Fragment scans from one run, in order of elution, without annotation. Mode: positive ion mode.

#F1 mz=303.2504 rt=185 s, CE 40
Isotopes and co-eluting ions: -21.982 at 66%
mz[55.9350]=242
mz[110.0717]=299
mz[165.8419]=223
mz[188.7973]=208
mz[215.9228]=671
mz[215.9586]=337
mz[234.9923]=350
mz[300.9593]=288
mz[303.2522]=999

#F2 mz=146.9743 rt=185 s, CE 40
mz[56.9425]=788
mz[82.0331]=882
mz[141.5351]=999

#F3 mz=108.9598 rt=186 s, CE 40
mz[59.6581]=529
mz[72.9378]=824
mz[81.0339]=999
mz[106.9437]=767

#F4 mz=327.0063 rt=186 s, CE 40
mz[80.0240]=445
mz[86.0971]=999
mz[132.8741]=465
mz[300.9755]=880

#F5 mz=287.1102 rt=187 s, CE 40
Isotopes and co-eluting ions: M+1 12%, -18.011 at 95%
mz[55.9349]=103
mz[81.0339]=155
mz[91.9802]=74
mz[124.0389]=110
mz[208.8842]=85
mz[216.7795]=459
mz[216.8061]=262
mz[261.8907]=78
mz[263.9027]=147
mz[287.1086]=999

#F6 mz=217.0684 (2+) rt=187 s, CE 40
mz[130.9791]=357
mz[138.9945]=270
mz[158.9744]=999
mz[176.9848]=489
mz[177.9565]=266
mz[183.9125]=656
mz[188.9257]=297
mz[201.9232]=268
mz[202.9638]=398
mz[217.0679]=202

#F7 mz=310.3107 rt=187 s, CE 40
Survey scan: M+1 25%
mz[136.0755]=176
mz[181.0648]=217
mz[208.8829]=273
mz[218.8695]=195
mz[219.8695]=863
mz[259.8643]=209
mz[277.8752]=313
mz[286.3531]=169
mz[300.9565]=363
mz[310.3090]=999

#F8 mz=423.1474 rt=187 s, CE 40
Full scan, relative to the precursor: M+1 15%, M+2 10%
mz[78.0150]=24
mz[148.1758]=25
mz[162.9863]=24
mz[208.8846]=34
mz[216.1065]=260
mz[261.0971]=29
mz[300.9462]=64
mz[300.9848]=55
mz[423.1470]=999

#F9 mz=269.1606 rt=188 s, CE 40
mz[110.0716]=71
mz[136.0617]=999
mz[137.0664]=801
mz[138.0684]=11
mz[218.8945]=20
mz[255.8811]=13
mz[269.1568]=26

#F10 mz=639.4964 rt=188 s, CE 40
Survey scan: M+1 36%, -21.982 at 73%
mz[69.1235]=142
mz[84.1848]=145
mz[87.1434]=142
mz[139.3678]=153
mz[221.5243]=338
mz[221.5457]=310
mz[253.5681]=162
mz[300.9554]=548
mz[573.0021]=167
mz[639.4955]=999

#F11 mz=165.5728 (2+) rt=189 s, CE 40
mz[56.9429]=209
mz[72.9377]=229
mz[74.9534]=279
mz[88.9689]=236
mz[90.9481]=456
mz[104.9636]=999
mz[105.9351]=210
mz[118.9427]=231
mz[122.9740]=271
mz[150.9692]=210

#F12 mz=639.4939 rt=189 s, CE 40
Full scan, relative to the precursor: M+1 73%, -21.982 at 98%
mz[58.9290]=83
mz[215.8867]=999
mz[229.0058]=93
mz[300.9660]=258
mz[639.4951]=644

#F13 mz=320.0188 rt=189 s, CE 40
mz[66.8917]=168
mz[86.0970]=196
mz[208.8849]=260
mz[218.9066]=999
mz[222.0216]=205
mz[223.0151]=334
mz[234.9893]=249
mz[277.1224]=178
mz[300.7895]=182
mz[320.0160]=221

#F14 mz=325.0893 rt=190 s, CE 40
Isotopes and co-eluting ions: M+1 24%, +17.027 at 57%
mz[55.0515]=105
mz[102.8593]=98
mz[195.0816]=131
mz[220.8666]=133
mz[300.9495]=167
mz[325.0899]=999

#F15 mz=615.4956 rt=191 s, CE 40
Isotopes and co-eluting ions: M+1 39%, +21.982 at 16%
mz[217.2019]=875
mz[300.9688]=277
mz[369.3330]=110
mz[615.4909]=999

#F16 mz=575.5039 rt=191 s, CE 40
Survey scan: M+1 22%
mz[67.0549]=299
mz[81.0703]=371
mz[85.1014]=232
mz[95.0861]=340
mz[126.8274]=135
mz[300.9559]=312
mz[496.0257]=177
mz[517.7448]=158
mz[575.5007]=999

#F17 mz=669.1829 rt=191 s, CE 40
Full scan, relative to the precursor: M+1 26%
mz[236.8538]=528
mz[300.9508]=971
mz[300.9994]=561
mz[549.1951]=385
mz[669.1851]=999

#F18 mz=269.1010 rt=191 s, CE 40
mz[110.0716]=81
mz[136.0617]=999
mz[137.0664]=779
mz[255.8810]=10

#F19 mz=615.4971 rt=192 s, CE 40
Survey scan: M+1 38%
mz[95.0864]=95
mz[110.0305]=83
mz[216.0818]=271
mz[216.1083]=546
mz[300.9467]=114
mz[300.9776]=123
mz[615.4945]=999

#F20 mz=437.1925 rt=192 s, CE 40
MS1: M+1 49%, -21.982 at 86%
mz[59.0887]=189
mz[60.0469]=147
mz[105.0134]=166
mz[166.0890]=165
mz[214.1314]=213
mz[214.1754]=999
mz[214.2156]=480
mz[300.9467]=253

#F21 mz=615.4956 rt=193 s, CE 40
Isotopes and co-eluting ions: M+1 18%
mz[217.2642]=661
mz[300.9573]=262
mz[615.4931]=999

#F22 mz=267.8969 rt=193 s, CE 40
mz[136.0615]=999

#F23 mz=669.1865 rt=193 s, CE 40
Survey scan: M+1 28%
mz[200.8855]=284
mz[300.9514]=537
mz[300.9836]=426
mz[394.6557]=284
mz[669.1845]=999

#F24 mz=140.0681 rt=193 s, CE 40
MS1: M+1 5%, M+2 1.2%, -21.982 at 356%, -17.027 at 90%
mz[54.0445]=414
mz[116.9660]=526
mz[125.0233]=999

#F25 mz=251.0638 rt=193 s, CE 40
mz[72.9376]=37
mz[135.0165]=94
mz[136.0618]=999
mz[162.0775]=67
mz[162.9538]=34
mz[167.0857]=35
mz[192.0638]=49
mz[208.8842]=66
mz[223.0755]=31
mz[251.0676]=81

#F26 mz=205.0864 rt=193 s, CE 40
mz[58.0658]=999
mz[108.0808]=25
mz[145.9663]=24
mz[146.0599]=28
mz[159.0809]=22
mz[177.9564]=37
mz[190.9967]=55
mz[191.9722]=43

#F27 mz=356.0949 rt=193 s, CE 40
mz[111.8457]=58
mz[300.9534]=81
mz[320.7023]=66
mz[356.0948]=999

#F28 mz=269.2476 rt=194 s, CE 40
mz[110.0716]=90
mz[136.0617]=999
mz[137.0664]=808
mz[217.7554]=21

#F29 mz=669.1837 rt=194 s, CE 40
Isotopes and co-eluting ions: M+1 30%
mz[80.0338]=267
mz[116.0447]=249
mz[124.8448]=286
mz[161.0552]=253
mz[300.9160]=318
mz[300.9734]=779
mz[432.5154]=253
mz[482.2761]=288
mz[669.1846]=999

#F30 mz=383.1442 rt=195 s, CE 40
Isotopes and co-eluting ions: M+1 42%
mz[51.0748]=528
mz[203.0824]=999
mz[204.0651]=502
mz[214.8169]=509
mz[221.0919]=611
mz[300.9556]=721
mz[308.7375]=608
mz[316.2590]=488
mz[356.6882]=483
mz[383.1457]=727

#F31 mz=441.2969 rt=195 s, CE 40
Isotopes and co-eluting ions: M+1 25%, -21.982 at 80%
mz[72.0969]=182
mz[81.0710]=150
mz[183.8433]=223
mz[214.0295]=194
mz[214.1010]=252
mz[214.1410]=999
mz[214.1810]=313
mz[224.8462]=182
mz[300.9625]=466
mz[441.2955]=886

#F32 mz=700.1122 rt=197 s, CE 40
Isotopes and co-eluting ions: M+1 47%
mz[60.6051]=173
mz[72.1776]=160
mz[80.5872]=151
mz[218.7019]=999
mz[300.9515]=174

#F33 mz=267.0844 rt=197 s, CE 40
mz[136.0615]=999

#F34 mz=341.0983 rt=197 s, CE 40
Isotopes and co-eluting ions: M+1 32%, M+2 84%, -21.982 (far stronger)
mz[79.0297]=162
mz[215.2725]=311
mz[228.0151]=218
mz[297.1055]=197
mz[300.9571]=283
mz[341.0969]=999

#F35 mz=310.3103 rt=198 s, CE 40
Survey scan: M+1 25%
mz[55.9352]=147
mz[69.0705]=267
mz[97.1017]=129
mz[136.0755]=162
mz[181.0648]=194
mz[208.8845]=162
mz[219.8698]=417
mz[220.8676]=202
mz[300.9644]=323
mz[310.3093]=999

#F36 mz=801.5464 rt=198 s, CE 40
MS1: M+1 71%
mz[69.0352]=301
mz[300.9235]=454
mz[300.9370]=547
mz[300.9850]=677
mz[709.6720]=471
mz[801.5419]=999

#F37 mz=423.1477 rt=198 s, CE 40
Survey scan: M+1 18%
mz[136.0219]=32
mz[204.8733]=28
mz[216.0895]=210
mz[216.1164]=84
mz[300.9541]=58
mz[423.1473]=999

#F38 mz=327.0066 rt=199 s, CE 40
mz[55.9351]=360
mz[71.9297]=416
mz[86.0968]=999
mz[237.0107]=400
mz[300.9764]=502
mz[310.2859]=320
mz[317.8516]=298
mz[327.0061]=339

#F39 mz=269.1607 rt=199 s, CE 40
mz[110.0715]=53
mz[136.0616]=999
mz[137.0663]=807

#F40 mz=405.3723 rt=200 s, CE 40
mz[57.0705]=495
mz[86.0971]=164
mz[88.9949]=137
mz[97.0287]=158
mz[111.0435]=198
mz[122.1659]=152
mz[300.9718]=262
mz[309.8857]=139
mz[405.3725]=999

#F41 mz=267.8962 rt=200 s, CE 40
mz[136.0614]=999
mz[136.0858]=11

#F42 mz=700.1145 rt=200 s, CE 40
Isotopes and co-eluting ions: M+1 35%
mz[242.2502]=297
mz[299.8656]=320
mz[300.9631]=999
mz[444.3793]=288
mz[596.8951]=307

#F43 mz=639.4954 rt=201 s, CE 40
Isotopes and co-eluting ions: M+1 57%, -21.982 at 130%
mz[77.8990]=157
mz[300.9465]=516
mz[300.9865]=253
mz[321.6780]=144
mz[639.4928]=999

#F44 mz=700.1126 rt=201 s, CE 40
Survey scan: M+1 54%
mz[52.3214]=269
mz[57.5513]=275
mz[75.6680]=284
mz[102.1887]=292
mz[129.8418]=304
mz[221.5233]=682
mz[221.5448]=668
mz[300.9568]=999

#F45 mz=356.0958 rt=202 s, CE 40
mz[86.0973]=77
mz[94.0538]=72
mz[217.1543]=623
mz[256.2041]=80
mz[297.0313]=79
mz[300.9751]=160
mz[356.0952]=999

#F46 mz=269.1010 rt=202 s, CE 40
mz[57.0342]=11
mz[110.0717]=14
mz[136.0617]=999
mz[136.0870]=10
mz[137.0665]=793
mz[217.9744]=12

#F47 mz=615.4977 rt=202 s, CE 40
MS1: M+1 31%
mz[51.0260]=76
mz[65.0789]=74
mz[70.9570]=78
mz[99.0680]=90
mz[215.8857]=795
mz[300.9693]=218
mz[615.4926]=999

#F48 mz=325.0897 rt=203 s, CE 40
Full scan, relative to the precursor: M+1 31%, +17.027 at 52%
mz[71.0501]=136
mz[113.9714]=115
mz[300.9515]=204
mz[325.0888]=999

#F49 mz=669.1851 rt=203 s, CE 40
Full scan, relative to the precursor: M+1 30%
mz[52.9986]=147
mz[139.9173]=153
mz[187.1446]=146
mz[217.7921]=999
mz[378.2731]=163
mz[618.5756]=161
mz[669.1797]=425

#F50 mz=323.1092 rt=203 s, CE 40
mz[208.8839]=384
mz[216.1679]=839
mz[218.8685]=999
mz[220.8845]=211
mz[225.0120]=246
mz[258.8623]=229
mz[276.8733]=228
mz[300.9641]=252
mz[308.9008]=586
mz[323.1074]=507

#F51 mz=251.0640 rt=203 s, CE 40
mz[135.0165]=188
mz[136.0618]=999
mz[162.0774]=87
mz[162.9532]=34
mz[190.8729]=31
mz[208.8837]=51
mz[208.9591]=31
mz[216.7966]=98
mz[222.9750]=43
mz[251.0645]=200

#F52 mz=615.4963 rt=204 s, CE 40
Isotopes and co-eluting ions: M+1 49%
mz[89.0167]=73
mz[215.9770]=885
mz[300.9470]=104
mz[300.9807]=172
mz[615.4943]=999

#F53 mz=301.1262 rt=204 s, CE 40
mz[107.8456]=99
mz[189.7917]=99
mz[191.8826]=99
mz[215.8864]=999
mz[238.0603]=91
mz[258.0527]=175
mz[273.0290]=163
mz[281.0110]=89
mz[286.0479]=161

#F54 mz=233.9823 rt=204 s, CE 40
mz[84.9601]=131
mz[131.0002]=899
mz[143.9953]=239
mz[159.9903]=234
mz[164.9566]=304
mz[177.9562]=142
mz[186.0065]=191
mz[188.0216]=999
mz[206.0324]=297
mz[217.1446]=192

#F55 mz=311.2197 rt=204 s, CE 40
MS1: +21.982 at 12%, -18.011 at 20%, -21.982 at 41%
mz[55.9350]=54
mz[88.9537]=48
mz[121.0651]=61
mz[136.0749]=124
mz[181.0646]=115
mz[208.8832]=45
mz[300.9470]=165
mz[300.9888]=102
mz[311.2186]=999

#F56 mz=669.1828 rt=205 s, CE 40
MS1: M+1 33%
mz[198.1251]=156
mz[215.8945]=999
mz[215.9209]=605
mz[300.9427]=316
mz[300.9783]=386
mz[340.3895]=169
mz[518.9914]=191
mz[669.1902]=241

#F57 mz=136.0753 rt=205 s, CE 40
mz[55.9353]=999
mz[90.9480]=633
mz[128.1135]=631

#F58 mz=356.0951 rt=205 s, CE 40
mz[59.9037]=70
mz[69.0011]=69
mz[75.9493]=64
mz[86.0965]=108
mz[254.0627]=83
mz[300.9432]=297
mz[300.9871]=306
mz[356.0954]=999

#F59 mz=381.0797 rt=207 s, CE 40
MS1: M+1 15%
mz[61.0621]=121
mz[86.0966]=205
mz[215.9974]=543
mz[216.0238]=999
mz[300.9736]=260
mz[323.1828]=141
mz[357.0650]=141
mz[381.0804]=665

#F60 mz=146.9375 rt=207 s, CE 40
mz[52.4119]=707
mz[58.3397]=686
mz[62.3612]=999
mz[70.0830]=757
mz[84.6130]=713
mz[91.0617]=659
mz[129.6882]=705
mz[131.3920]=823

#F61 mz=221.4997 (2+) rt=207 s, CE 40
mz[55.9349]=33
mz[58.0659]=999
mz[74.0606]=36
mz[90.9480]=28
mz[104.1073]=148
mz[118.9427]=26
mz[148.0761]=45
mz[160.0756]=49
mz[175.9768]=32
mz[217.3481]=62

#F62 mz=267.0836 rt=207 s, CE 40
mz[136.0614]=999

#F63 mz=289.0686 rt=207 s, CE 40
mz[51.0154]=62
mz[55.9351]=96
mz[57.0706]=150
mz[73.0294]=87
mz[127.0365]=71
mz[171.1378]=321
mz[174.0391]=205
mz[185.0437]=61
mz[203.0531]=132
mz[213.9411]=999

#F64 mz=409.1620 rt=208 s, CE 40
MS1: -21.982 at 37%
mz[64.9305]=140
mz[78.9884]=134
mz[300.9680]=264
mz[409.1612]=999

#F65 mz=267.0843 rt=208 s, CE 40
mz[136.0614]=999

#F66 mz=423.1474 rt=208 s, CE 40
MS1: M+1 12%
mz[214.2087]=18
mz[214.2686]=31
mz[219.2007]=39
mz[219.2231]=52
mz[219.2475]=18
mz[245.8196]=17
mz[261.0936]=24
mz[300.9785]=29
mz[362.7326]=20
mz[423.1467]=999

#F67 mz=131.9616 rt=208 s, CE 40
mz[55.9353]=999
mz[67.5816]=440
mz[72.6740]=422
mz[78.7956]=390
mz[80.3395]=495
mz[122.7307]=472

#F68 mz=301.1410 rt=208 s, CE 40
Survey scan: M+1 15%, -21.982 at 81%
mz[84.9605]=563
mz[220.0993]=474
mz[243.1794]=669
mz[258.0528]=999
mz[272.9798]=620
mz[286.0473]=817

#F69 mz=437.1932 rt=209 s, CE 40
mz[55.0711]=150
mz[59.0340]=145
mz[65.9116]=167
mz[73.8835]=154
mz[109.0462]=146
mz[162.9144]=158
mz[300.9499]=999
mz[300.9914]=290
mz[437.1983]=713

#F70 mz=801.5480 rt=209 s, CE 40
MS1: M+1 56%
mz[70.9386]=242
mz[188.0507]=280
mz[196.1744]=294
mz[300.9643]=999
mz[356.0698]=279
mz[801.5494]=719

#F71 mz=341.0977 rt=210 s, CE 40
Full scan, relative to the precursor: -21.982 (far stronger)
mz[86.0965]=123
mz[164.0394]=101
mz[184.9224]=145
mz[210.0034]=106
mz[228.0155]=112
mz[269.8561]=103
mz[300.9434]=203
mz[311.0902]=113
mz[337.3035]=125
mz[341.0984]=999

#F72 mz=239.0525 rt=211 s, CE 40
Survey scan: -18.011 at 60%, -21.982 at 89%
mz[55.9352]=517
mz[81.0703]=386
mz[84.9604]=910
mz[86.0969]=773
mz[95.0857]=498
mz[136.0754]=774
mz[168.9245]=385
mz[210.8840]=574
mz[224.9268]=657
mz[239.0529]=999

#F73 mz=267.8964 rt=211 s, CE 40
mz[136.0615]=999

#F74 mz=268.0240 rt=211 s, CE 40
mz[136.0614]=999

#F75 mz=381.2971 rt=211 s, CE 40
mz[86.0965]=299
mz[300.9358]=643
mz[300.9803]=999
mz[353.0749]=290
mz[381.2946]=783

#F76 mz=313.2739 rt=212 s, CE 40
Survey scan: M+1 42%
mz[57.0343]=130
mz[57.0706]=332
mz[69.0704]=141
mz[71.0860]=246
mz[85.1014]=119
mz[89.0601]=303
mz[181.0493]=205
mz[300.9405]=238
mz[300.9829]=374
mz[313.2726]=999

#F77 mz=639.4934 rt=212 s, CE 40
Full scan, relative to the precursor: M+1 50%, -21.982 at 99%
mz[53.5812]=103
mz[55.2792]=118
mz[58.4130]=110
mz[126.9044]=114
mz[221.5066]=128
mz[221.5275]=290
mz[300.9650]=440
mz[639.4957]=999

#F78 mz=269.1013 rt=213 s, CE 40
mz[136.0616]=999
mz[137.0662]=803

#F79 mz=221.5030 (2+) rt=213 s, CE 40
mz[58.0658]=999
mz[74.0607]=36
mz[90.9484]=38
mz[104.1073]=121
mz[111.0804]=32
mz[148.0754]=53
mz[158.0599]=35
mz[160.0752]=61
mz[175.0874]=52
mz[216.0865]=48

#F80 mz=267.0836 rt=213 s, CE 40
mz[136.0615]=999

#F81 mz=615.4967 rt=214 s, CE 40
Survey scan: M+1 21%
mz[51.4419]=100
mz[54.4333]=87
mz[62.3641]=162
mz[68.3897]=106
mz[111.8242]=89
mz[126.6835]=89
mz[130.9571]=86
mz[217.6354]=593
mz[615.4961]=999

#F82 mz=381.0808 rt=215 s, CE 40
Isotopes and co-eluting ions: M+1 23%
mz[51.0045]=149
mz[300.9678]=999
mz[353.0720]=218
mz[381.0793]=883

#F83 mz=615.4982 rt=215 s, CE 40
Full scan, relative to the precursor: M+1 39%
mz[65.9770]=93
mz[133.9228]=101
mz[171.1828]=99
mz[217.1932]=610
mz[293.3441]=104
mz[300.9528]=140
mz[406.2779]=117
mz[615.4937]=999

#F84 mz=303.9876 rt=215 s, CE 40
mz[72.0816]=370
mz[131.9503]=176
mz[144.9588]=399
mz[158.9742]=251
mz[201.9574]=257
mz[216.9803]=271
mz[218.8693]=313
mz[219.8375]=424
mz[232.0025]=317
mz[234.9904]=999

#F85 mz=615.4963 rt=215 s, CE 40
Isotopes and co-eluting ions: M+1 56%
mz[76.9275]=88
mz[84.9979]=82
mz[217.1872]=198
mz[217.2126]=522
mz[300.9823]=115
mz[615.4953]=999

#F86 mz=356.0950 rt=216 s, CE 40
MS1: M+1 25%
mz[97.8638]=30
mz[300.9671]=48
mz[356.0952]=999

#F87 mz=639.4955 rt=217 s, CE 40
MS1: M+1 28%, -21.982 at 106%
mz[59.0821]=120
mz[153.9440]=115
mz[197.1277]=125
mz[245.8601]=128
mz[300.9657]=243
mz[310.2086]=122
mz[311.1501]=114
mz[470.3358]=130
mz[549.1990]=142
mz[639.4962]=999

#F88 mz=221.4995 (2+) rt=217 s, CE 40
mz[58.0659]=999
mz[74.0606]=38
mz[104.1074]=144
mz[148.0755]=69
mz[158.0603]=55
mz[160.0759]=62
mz[175.0872]=99
mz[175.9772]=37
mz[213.3289]=150
mz[300.9721]=41

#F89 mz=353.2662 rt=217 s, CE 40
mz[138.1722]=208
mz[145.0258]=292
mz[173.0213]=999
mz[203.0532]=592
mz[215.0532]=211
mz[215.0955]=312
mz[215.1325]=763
mz[236.9919]=474
mz[300.9560]=332
mz[353.2666]=693

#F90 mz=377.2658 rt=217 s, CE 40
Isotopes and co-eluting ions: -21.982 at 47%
mz[71.9370]=172
mz[218.9241]=435
mz[218.9498]=903
mz[332.2889]=217
mz[377.2643]=999

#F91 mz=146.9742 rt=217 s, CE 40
mz[55.9969]=708
mz[72.9379]=999
mz[73.9495]=660
mz[90.9480]=825
mz[92.0088]=628
mz[130.1032]=628

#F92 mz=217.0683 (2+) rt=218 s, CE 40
mz[130.9792]=291
mz[138.9945]=261
mz[158.9743]=999
mz[176.9844]=475
mz[177.9564]=260
mz[183.9124]=490
mz[188.9252]=277
mz[202.9633]=349
mz[214.5537]=250
mz[214.5804]=306

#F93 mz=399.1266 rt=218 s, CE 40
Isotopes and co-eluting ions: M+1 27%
mz[215.1991]=736
mz[215.2256]=345
mz[238.9065]=101
mz[279.8118]=88
mz[300.9440]=144
mz[300.9832]=201
mz[314.2682]=86
mz[354.8114]=114
mz[358.8290]=97
mz[399.1268]=999

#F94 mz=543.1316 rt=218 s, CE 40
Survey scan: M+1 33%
mz[55.9946]=288
mz[223.1028]=315
mz[225.0897]=284
mz[300.9691]=631
mz[498.6882]=276
mz[498.9508]=340
mz[543.1334]=999

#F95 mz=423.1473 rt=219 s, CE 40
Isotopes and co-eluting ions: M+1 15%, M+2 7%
mz[83.0525]=11
mz[109.1074]=11
mz[256.8449]=13
mz[261.0943]=27
mz[277.6966]=12
mz[300.9647]=30
mz[423.1472]=999

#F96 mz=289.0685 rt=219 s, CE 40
mz[55.9351]=134
mz[57.0705]=491
mz[72.9377]=133
mz[127.0365]=214
mz[171.1377]=689
mz[174.0387]=478
mz[203.0529]=174
mz[216.7937]=999

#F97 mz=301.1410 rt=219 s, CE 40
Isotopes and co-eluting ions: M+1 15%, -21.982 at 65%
mz[181.0511]=221
mz[220.1456]=999
mz[258.0530]=299
mz[273.0291]=399
mz[286.0480]=350

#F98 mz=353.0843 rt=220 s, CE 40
mz[143.0428]=137
mz[173.0213]=945
mz[203.0525]=488
mz[215.1274]=559
mz[215.1609]=172
mz[236.9916]=231
mz[253.1646]=146
mz[283.0993]=147
mz[300.9568]=186
mz[353.0841]=999

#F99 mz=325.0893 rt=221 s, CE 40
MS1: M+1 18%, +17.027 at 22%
mz[136.0622]=93
mz[217.9799]=646
mz[300.9487]=190
mz[325.0891]=999

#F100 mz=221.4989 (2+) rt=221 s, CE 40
mz[58.0658]=999
mz[74.0606]=50
mz[104.1073]=116
mz[130.0652]=51
mz[148.0758]=56
mz[157.0759]=50
mz[158.0599]=88
mz[160.0759]=61
mz[175.0868]=130
mz[216.1094]=48

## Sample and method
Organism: Triticum aestivum
Mass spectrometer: Thermo Q Exactive HF-X Orbitrap
Material: grain
Extract: 80% methanol
Method: positive polarity, C18
Strain: Zhoumai 22
Sample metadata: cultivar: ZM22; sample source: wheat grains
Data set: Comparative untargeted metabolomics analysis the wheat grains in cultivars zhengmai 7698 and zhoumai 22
